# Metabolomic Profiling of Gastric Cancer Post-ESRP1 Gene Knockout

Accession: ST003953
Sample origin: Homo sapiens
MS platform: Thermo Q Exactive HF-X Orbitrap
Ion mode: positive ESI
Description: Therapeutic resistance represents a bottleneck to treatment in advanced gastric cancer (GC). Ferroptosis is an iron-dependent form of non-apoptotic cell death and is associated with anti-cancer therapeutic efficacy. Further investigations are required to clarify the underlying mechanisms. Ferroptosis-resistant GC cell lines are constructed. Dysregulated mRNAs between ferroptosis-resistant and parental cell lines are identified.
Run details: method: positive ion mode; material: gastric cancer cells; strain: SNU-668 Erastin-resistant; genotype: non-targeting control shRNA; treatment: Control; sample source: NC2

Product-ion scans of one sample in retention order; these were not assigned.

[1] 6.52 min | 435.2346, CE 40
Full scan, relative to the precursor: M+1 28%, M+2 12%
69.0701 22
89.0592 20
154.1220 100
154.1443 20
165.0636 20
171.1484 52
214.8138 25
214.8558 36
267.1525 23
303.0426 37

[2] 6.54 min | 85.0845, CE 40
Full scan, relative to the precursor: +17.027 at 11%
58.0655 37
67.0545 46
69.0701 100

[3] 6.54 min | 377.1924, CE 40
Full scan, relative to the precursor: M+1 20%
57.0700 3
206.1705 1
302.1903 1
303.0497 2
354.2082 2
359.2833 3
359.7890 1
377.1903 100

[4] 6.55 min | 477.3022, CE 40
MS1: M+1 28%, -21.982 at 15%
53.0300 2
53.0365 2
86.0962 1
102.1276 1
477.3022 100

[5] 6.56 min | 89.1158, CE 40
72.0448 100
72.0810 12
89.1159 85

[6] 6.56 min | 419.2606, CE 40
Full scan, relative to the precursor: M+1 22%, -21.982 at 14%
418.9929 1
419.2605 100

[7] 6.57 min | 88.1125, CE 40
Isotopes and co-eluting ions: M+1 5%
55.0547 1
60.0444 1
70.0657 3
72.0448 5
88.1124 100

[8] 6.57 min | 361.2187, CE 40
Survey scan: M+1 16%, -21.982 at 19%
129.0183 1
361.2186 100

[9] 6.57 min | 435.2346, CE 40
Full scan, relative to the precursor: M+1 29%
112.8951 1
171.1464 1
303.0278 1
435.2314 100

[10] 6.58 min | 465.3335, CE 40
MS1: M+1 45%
86.0969 47
104.1072 48
112.8951 64
125.0003 50
184.0738 73
293.3024 65
303.0583 100
311.3126 63
325.1315 45
383.1477 47

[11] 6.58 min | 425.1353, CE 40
55.0549 7
57.0705 7
60.0817 13
69.0706 18
85.0288 100
203.1282 18
303.0139 9
303.0937 10
365.1938 7
425.1329 90

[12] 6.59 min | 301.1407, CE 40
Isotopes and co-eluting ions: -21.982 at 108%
57.0701 6
62.0604 5
69.0698 2
70.0653 4
88.0755 5
106.0853 3
282.2771 4
283.2756 2
284.2883 4
301.1407 100
